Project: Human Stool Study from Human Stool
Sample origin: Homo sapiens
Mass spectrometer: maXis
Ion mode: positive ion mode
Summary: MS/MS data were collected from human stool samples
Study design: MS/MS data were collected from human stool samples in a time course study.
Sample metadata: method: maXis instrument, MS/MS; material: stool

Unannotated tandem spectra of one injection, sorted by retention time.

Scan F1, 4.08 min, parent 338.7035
major: 120.0836	124.0785	129.1031	130.0645	132.0808	139.0892	147.1176	157.1340	159.0894	160.0944	169.0937	170.0615	171.0565	173.1247	180.0993	186.1223	192.0762	199.0804	204.1318	225.1282	246.1812	310.1491

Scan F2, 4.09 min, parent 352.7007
major: 101.0714	107.0450	110.0714	120.0805	121.0823	129.1005	136.0744	138.0652	152.0709	157.1322	166.0880	168.1045	181.1007	185.1255	186.0985	191.1175	194.0803	207.0744	210.1106	235.0968	269.1884	299.1258

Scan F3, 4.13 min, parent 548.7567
minor: 141.1033	166.0605	169.0965	187.1066	209.1371	217.1532	237.1318	283.1386	300.1908	423.1978	467.1846	539.2259
major: 110.0721	120.0808	146.1177	181.1073	192.0760	209.1022	212.1017	238.1180	308.1701	538.2224

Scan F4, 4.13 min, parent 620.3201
minor: 199.1054	207.1124	299.1390	321.1306	425.2204	445.2062
major: 110.0716	120.0822	141.1013	169.0969	173.1281	181.1058	192.0795	205.1171	209.1025	231.1084	268.1657	298.1366	322.1848	323.1863	373.2071	540.0015

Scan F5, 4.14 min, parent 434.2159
minor: 130.0861	137.0784	147.1118	162.1006	166.0608	169.0951	173.1296	195.0872	207.1235	225.0956	233.1192	257.1404	285.1326	338.2001	355.1713	382.1483
major: 110.0718	119.0488	120.0809	129.1008	136.0753	235.1154

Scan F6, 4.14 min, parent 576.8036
major: 110.0715	120.0808	136.0748	141.1020	147.1137	166.0612	169.0966	173.1286	187.1077	209.1026	211.1429	227.1126	228.1178	235.1163	237.1329	251.1491	270.1439	283.1417	298.1383	308.1684	494.2675	520.2694

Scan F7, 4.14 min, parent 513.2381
major: 104.0534	110.0720	120.0812	129.1024	146.1182	164.1176	166.0593	173.1281	181.1068	185.1625	209.0991	209.1391	212.1020	213.1580	215.1357	237.1330	238.1179	244.1280	283.1386	312.1907	467.1869	468.1895

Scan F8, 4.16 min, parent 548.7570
minor: 129.1023	203.1379	209.1370	210.1039	221.1276	237.1288	467.1854
major: 110.0720	120.0821	141.1026	146.1175	166.0615	169.0969	181.1075	192.0766	209.1022	212.1021	238.1182	300.1898	308.1685	538.2233	539.2280

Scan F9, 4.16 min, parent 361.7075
minor: 121.0845	128.1072	130.1053	139.0867	174.1313	186.1264	198.1228	201.1227	210.0946	227.1036	231.1478	258.1592	275.1379	279.1694	304.1644
major: 120.0814	129.1030	173.1286	184.1080	209.0915	226.1183	244.1285

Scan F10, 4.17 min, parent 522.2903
major: 110.0719	120.0810	121.0855	129.1020	136.0762	143.1180	156.0788	171.1084	173.1277	185.1635	187.1095	191.1189	192.0762	209.0999	213.1617	215.1413	226.1171	237.1250	261.1577	263.1403	380.1970	522.2858

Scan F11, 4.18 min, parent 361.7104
minor: 103.0549	121.0848	128.1077	130.1055	139.0871	174.1311	186.1283	198.1238	210.0947	227.1053	231.1490	258.1604	279.1704	304.1661
major: 120.0823	129.1039	173.1294	184.1088	209.0925	226.1191	244.1295

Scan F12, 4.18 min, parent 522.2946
major: 110.0705	120.0816	126.0945	129.1035	143.1169	166.0612	169.1348	173.1309	181.1056	186.1254	187.1099	201.1221	209.0989	211.1490	226.1161	227.1241	235.1196	251.1514	298.1384	322.1792	380.6858	396.2229

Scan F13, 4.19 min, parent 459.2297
minor: 129.1033	130.0869	162.1024	174.0916	192.1018	195.0879	225.0988	238.1261	257.1397	282.1198	283.1437	285.1354	382.1513	400.1621
major: 110.0727	120.0817	136.0766	147.1133	166.0611	207.1241	235.1184	237.1238

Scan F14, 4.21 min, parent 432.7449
minor: 110.0732	130.1055	131.0822	136.0759	201.1219	231.1497	233.1638	258.1591	261.1577	304.1648	316.1467	339.2011	357.2110	373.1876	391.1972
major: 120.0816	129.1024	159.0757	173.1283	209.0928	226.1175	244.1289

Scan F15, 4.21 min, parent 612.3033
minor: 129.1032	130.0856	147.1130	162.1018	166.0604	174.0911	192.1013	207.1240	217.1338	238.1235	246.1803	257.1389	285.1341	357.2120	400.1606	589.3286
major: 110.0721	120.0812	136.0760	235.1186	237.1231	265.1175

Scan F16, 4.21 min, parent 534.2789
minor: 110.0710	129.1032	136.0848	141.1028	146.1174	157.1331	166.0614	185.1253	187.1450	202.1268	210.1055	251.1513	304.1743	323.1884
major: 120.0812	169.0975	181.1080	192.0760	201.1227	209.1028	298.1384	322.1857

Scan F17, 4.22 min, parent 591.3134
major: 110.0713	118.0863	120.0809	129.1013	131.0812	157.1330	164.0724	169.0962	173.1297	181.1071	182.0791	186.1251	187.1062	201.0837	201.1236	223.1531	240.1364	244.1268	251.1499	298.1376	329.1465	589.3198

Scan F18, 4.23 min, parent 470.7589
minor: 103.0544	121.0841	129.1024	130.0864	147.1125	171.1120	181.0965	199.1063	207.1119	230.1477	261.1573	282.1428	349.2056	359.1896	428.2479	447.2611
major: 120.0813	233.1631	248.1588	446.2588

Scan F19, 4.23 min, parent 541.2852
minor: 138.0657	170.0997	224.1566	231.1112	252.1506	270.1437	287.1773	389.6961	417.2108	419.2363
major: 110.0716	120.0807	141.1023	169.0964	178.1330	189.1220	223.1542	251.1490	286.1747	298.1378	445.2058	528.2418

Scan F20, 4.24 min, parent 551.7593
minor: 101.0711	111.0753	121.0839	129.1018	138.0665	169.0977	181.1063	191.1166	206.1267	224.1557	235.1065	252.1510	286.1363	322.1859	455.2200
major: 110.0715	120.0808	178.1325	209.1020	223.1546	251.1486	384.1836

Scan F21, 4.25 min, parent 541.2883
minor: 138.0659	170.0993	224.1564	231.1115	252.1510	270.1432	287.1766	299.1410	417.2100	419.2384	445.2061	528.2419
major: 110.0721	120.0813	141.1024	169.0971	178.1335	189.1221	223.1547	251.1493	286.1749	298.1386

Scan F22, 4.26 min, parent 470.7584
minor: 103.0554	121.0838	129.1017	130.0860	143.1150	147.1124	171.1125	181.0967	199.1063	230.1493	235.1055	261.1572	282.1421	330.1803	349.2033	428.2459	447.2616
major: 120.0810	207.1116	233.1632	248.1583	446.2578

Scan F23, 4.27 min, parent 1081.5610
minor: 110.0714	169.0971	223.1529	286.1740	298.1380	387.2195	417.2113	419.2361	445.2042	528.2415	547.2558	548.2758	695.3454	778.3783	796.3935	797.3962	832.4233	1078.5898
major: 251.1483	546.2534	831.4174	1081.5618

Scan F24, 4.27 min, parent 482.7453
minor: 121.0839	130.0645	166.0638	173.1250	183.0831	210.1102	217.1027	226.1200	237.1226	244.1289	251.1492	297.1523
major: 110.0709	120.0808	129.1025	136.0758	156.0743	164.0698	165.0737	182.0804	234.1228	286.1493

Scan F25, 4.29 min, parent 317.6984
minor: 131.0489	132.1012	152.1425	155.0805	181.0961	184.0734	224.1742	231.1475	240.1673	310.1526
major: 103.0546	120.0809	129.1024	130.0650	139.0862	172.0745	175.0858	182.0593	197.1635	200.0698	286.1529	314.1485

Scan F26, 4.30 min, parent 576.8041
minor: 110.0712	166.0597	170.0987	189.1214	210.1040	231.1105	287.1761	304.1733	323.1870	376.1935	445.2026	490.2715	528.2399
major: 120.0806	141.1016	169.0962	181.1061	192.0751	209.1021	286.1737	298.1371	322.1846

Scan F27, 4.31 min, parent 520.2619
minor: 230.0735	480.2147	494.2328
major: 110.0708	115.0499	120.0803	129.1013	131.0810	143.1155	157.0593	171.1109	175.0694	181.1068	186.1255	192.0739	203.0644	209.1005	221.1257	223.1528	237.1214	251.1466	343.1566

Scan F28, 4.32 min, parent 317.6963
minor: 91.0546	131.0468	132.1019	152.1419	155.0806	157.0638	184.0725	201.0713	224.1737
major: 103.0540	120.0802	129.1016	130.0645	139.0856	172.0738	175.0838	182.0576	197.1623	200.0680	286.1516	310.1487	314.1457

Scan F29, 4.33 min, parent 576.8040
minor: 110.0705	166.0587	170.0974	189.1206	210.1029	231.1089	270.1404	287.1749	323.1851	376.1919	445.2015	490.2701	528.2378
major: 120.0798	141.1009	169.0954	181.1055	192.0741	209.1012	286.1726	298.1353	322.1831

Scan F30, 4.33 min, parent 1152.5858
minor: 286.1701	298.1333	323.1836	376.1919	387.2173	490.2697	528.2369	529.2393	547.2481	619.3107	659.3246	766.3764	767.3749	832.4116	868.4280	944.4913
major: 209.1000	322.1820	546.2468	831.4089	867.4242	1152.5868

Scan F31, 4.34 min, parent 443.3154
minor: 102.0545	110.0695	115.0502	115.0849	120.0785	129.1010	136.0730	157.1311	159.0876	186.1653	197.1014	200.1825	214.1591	227.1721	232.1689	244.0888	310.1845	326.2408
major: 185.1622	199.1774	213.1561	231.1656

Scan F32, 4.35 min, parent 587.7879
minor: 120.0784	136.0855	141.0997	172.0684	182.1060	185.1598	187.1039	187.1382	201.1184	223.1519	251.1447	279.1429	323.1807	556.2696	586.2435
major: 110.0701	166.0571	181.1066	192.0717	209.0997	210.1024	322.1828

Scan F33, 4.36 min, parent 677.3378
minor: 120.0795	132.1004	170.0975	171.1090	181.0955	199.1036	231.1080	252.1296	259.1018	268.1593	270.1392	360.1490	378.1597	383.2216
major: 141.1001	169.0942	203.1358	249.1190	277.1127	300.1862	301.1892	401.2307

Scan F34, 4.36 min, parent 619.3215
minor: 141.0999	164.1146	169.0929	181.1058	209.0990	237.1308	251.1442	288.1519	298.1322	322.1774	352.1561	478.3017	479.3005	507.2988
major: 110.0701	120.0794	187.1044	188.1071	209.1352	365.2213	393.2156	506.2978

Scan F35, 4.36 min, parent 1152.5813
minor: 209.0989	286.1705	298.1320	376.1915	387.2144	445.2077	446.2056	490.2662	518.2474	528.2347	547.2563	619.3076	620.3134	766.3737	831.4077	849.4011	868.4271	944.4877
major: 322.1804	546.2419	867.4171	1152.5828

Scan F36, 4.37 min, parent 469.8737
minor: 129.1017	162.0995	174.0883	195.0849	197.0990	207.1186	212.1139	225.0931	238.1209	285.1275	364.1641	387.1556	400.1536
major: 110.0703	120.0790	136.0735	166.0584	192.0986	235.1147	237.1190	257.1325	300.1246

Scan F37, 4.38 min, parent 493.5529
minor: 137.0766	162.0986	174.0882	193.0950	195.0839	207.1201	212.1131	225.0941	238.1206	257.1346	283.1378	285.1283	382.1420	400.1530	485.7148
major: 110.0703	120.0790	136.0738	166.0580	192.0978	235.1137	237.1185

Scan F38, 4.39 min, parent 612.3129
minor: 170.0965	189.1188	223.1514	231.1079	236.1464	251.1448	262.1237	287.1733	298.1350	365.2214	394.2182	445.1996	528.2355	561.2978
major: 110.0701	120.0790	141.0999	169.0941	280.1346	281.1375	286.1701	393.2155

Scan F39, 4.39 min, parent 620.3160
minor: 111.0745	136.0717	138.0632	169.0950	210.1383	223.1504	227.0957	238.1333	280.1378	342.1251	365.2210	393.2164	506.3004
major: 110.0702	120.0800	164.1156	187.1044	209.1352	237.1284	334.1447	352.1539	620.3136

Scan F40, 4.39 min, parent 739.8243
minor: 136.0734	169.0943	192.0995	195.0837	207.1197	266.1154	371.1594	382.1797	412.1782	486.2124	497.2075	534.7357
major: 110.0699	120.0789	166.0577	235.1143	237.1188	238.1209	265.1124	485.7161	534.2373	739.8215

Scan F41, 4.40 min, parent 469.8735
minor: 111.0731	162.1002	181.0999	192.0983	193.0947	195.0828	238.1198	283.1384	400.1530	450.2009
major: 110.0698	120.0790	129.1009	136.0744	166.0565	174.0876	207.1187	235.1113	237.1187	257.1342	285.1305	300.1230

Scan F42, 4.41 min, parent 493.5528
minor: 135.0653	137.0770	174.0879	193.0946	195.0837	207.1195	212.1139	225.0932	238.1216	257.1341	283.1377	285.1292	371.1590	382.1430	400.1519
major: 110.0701	120.0791	136.0737	166.0575	192.0980	235.1134	237.1183

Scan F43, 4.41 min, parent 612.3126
minor: 170.0974	189.1195	223.1520	237.1186	251.1470	262.1246	270.1362	287.1726	298.1331	365.2201	387.2164	394.2182	445.1956	561.2980
major: 110.0701	120.0797	141.0996	169.0937	280.1344	281.1371	286.1696	393.2155

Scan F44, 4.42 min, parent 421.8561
minor: 137.0764	157.0771	162.0996	192.0975	207.1193	212.1135	283.1383	285.1292	378.1704	382.1427	400.1535
major: 110.0701	120.0790	136.0735	156.0739	166.0578	174.0875	225.0938	235.1133	237.1182	243.1034	257.1343

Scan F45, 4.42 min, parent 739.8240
minor: 136.0712	166.0573	195.0844	207.1200	371.1599	400.1520	412.1788	458.1833	485.7107	497.2077	534.7360	607.7762	697.3085	739.8284
major: 110.0699	120.0782	235.1140	237.1181	238.1214	265.1111	486.2163	534.2378

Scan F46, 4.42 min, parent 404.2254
minor: 104.0686	128.1056	174.1282	184.1048	201.1184	231.1433	233.1602	241.1277	258.1544	261.1535	269.1174	286.1468	304.1588	363.1950	373.1799
major: 120.0792	129.1002	173.1252	209.0876	226.1138	244.1240	391.1893

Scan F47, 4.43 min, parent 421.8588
minor: 111.0735	135.0658	162.0999	174.0884	192.0988	207.1209	212.1140	225.0948	238.1219	285.1297	378.1701	382.1444	400.1550
major: 110.0708	120.0797	136.0742	156.0745	166.0580	235.1137	237.1196	243.1052	257.1352

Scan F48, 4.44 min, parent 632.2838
minor: 101.0689	166.0589	192.0975	207.1193	225.0948	238.1205	285.1285	378.1700	378.6714	382.1781	400.1531	426.6964	497.2039	618.2772
major: 110.0707	120.0795	136.0745	156.0739	235.1142	237.1194	243.1042	265.1138

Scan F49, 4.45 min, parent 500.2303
major: 110.0698	120.0794	121.0856	129.1006	136.0736	143.1166	156.0729	164.0678	166.0583	173.1244	201.1168	209.0956	213.1544	215.1324	226.1175	235.1123	237.1192	244.1234	322.1796	350.1533	373.1770	498.2380

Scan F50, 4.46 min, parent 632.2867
minor: 166.0577	192.1014	207.1216	225.0963	257.1376	285.1306	378.1712	378.6702	382.1836	400.1569	426.6991	497.2079	618.2795
major: 110.0710	120.0793	136.0749	156.0752	235.1156	237.1207	238.1228	243.1043	265.1139

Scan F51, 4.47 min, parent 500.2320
major: 110.0699	116.0699	120.0796	129.1012	136.0748	141.1021	147.1116	166.0544	166.0826	173.1256	180.1019	201.1210	207.1129	215.1378	235.1116	237.1185	244.1247	245.1400	265.1124	400.1545	476.7245	498.2465

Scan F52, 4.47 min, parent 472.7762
minor: 170.0574	181.0959	183.1088	209.0993	272.1611	372.1960
major: 110.0701	120.0797	129.1008	136.0754	141.1009	143.1166	145.0950	159.0894	171.1107	173.0901	186.1205	237.1187	246.1772	254.1479	286.1747	303.1985

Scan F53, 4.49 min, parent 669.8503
minor: 110.0718	120.0808	169.0959	171.1118	181.1044	188.1085	209.1013	215.1372	251.1467	280.1378	286.1732	288.1525	298.1362	466.2719	467.2739	495.2715	579.3572	608.3544
major: 187.1060	187.1420	494.2677	607.3498

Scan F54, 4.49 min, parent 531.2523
minor: 110.0699	112.0871	119.0809	129.1018	167.0878	185.1618	186.1227	187.1060	226.1159	230.1118	235.1101	268.1382	326.6790	369.1808	387.2151	404.2328	505.2806
major: 120.0803	166.0845	207.1115	253.1153	386.2098

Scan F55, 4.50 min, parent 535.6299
major: 110.0712	118.0866	120.0806	129.1020	136.0749	141.1010	157.0961	169.0954	173.1274	183.1115	185.0906	185.1631	207.1209	213.1584	226.1164	233.1628	235.1163	244.1257	283.1385	284.1228	371.1523	400.1573

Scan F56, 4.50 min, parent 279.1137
minor: 71.9052	107.0856	119.0486	130.0628	131.0776	132.0991	136.0807	159.0933	164.9702	178.1633	183.0167	188.0907	207.0563	218.0795	219.0611	231.0278	243.1144	245.0927	268.1861
major: 103.0547	120.0800	121.0814

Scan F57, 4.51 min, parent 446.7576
minor: 136.0763	147.0768	156.0737	174.1286	184.1049	197.1633	201.1229	233.1610	330.1253	339.1992	363.1984	391.1913
major: 110.0708	120.0811	129.1018	159.1125	173.1277	187.1068	209.0920	226.1164	231.1457	244.1277

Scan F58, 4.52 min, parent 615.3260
minor: 110.0727	118.0855	187.1065	199.0704	201.1203	267.1798
major: 120.0820	129.1010	157.1328	159.0909	169.0963	170.0599	183.1104	185.1276	186.1217	209.1037	214.1164	217.0797	229.1159	237.1201	245.0765	372.2037

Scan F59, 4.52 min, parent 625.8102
major: 110.0713	120.0809	129.1015	141.0997	169.0941	185.1270	185.1645	215.1384	223.1529	226.1190	227.1012	235.1194	237.1244	238.1215	251.1494	286.1724	298.1370	308.1676	318.1653	322.1857	346.1805	623.0236

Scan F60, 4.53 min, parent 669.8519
minor: 141.1008	169.0948	188.1080	209.1003	223.1519	237.1286	251.1476	270.1381	280.1372	286.1728	288.1556	298.1387	495.2762	608.3546
major: 110.0701	120.0819	187.1062	187.1425	215.1361	466.2737	494.2672	607.3519

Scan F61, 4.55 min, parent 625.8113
major: 110.0710	120.0808	129.1020	136.0746	141.1028	143.1206	157.1368	166.0611	169.0954	173.1288	186.0847	199.1057	209.1025	223.1550	237.1203	249.1212	251.1479	286.1761	298.1382	412.2173	445.2035	623.0347

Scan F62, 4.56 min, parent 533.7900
minor: 106.0505	136.0755	153.1017	174.1298	187.1073	233.1625	261.1577	316.1480	373.1842	391.1942	444.2407
major: 110.0712	120.0811	129.1022	159.1122	171.1122	173.1281	201.1220	205.1162	207.1123	226.1177	244.1277

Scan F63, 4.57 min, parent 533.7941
minor: 106.0507	136.0758	162.0917	171.1120	174.1312	187.1076	209.0948	261.1582	391.1971	444.2447
major: 110.0726	120.0813	129.1029	159.1130	173.1287	201.1226	205.1180	207.1135	226.1194	233.1643	244.1288	316.1492
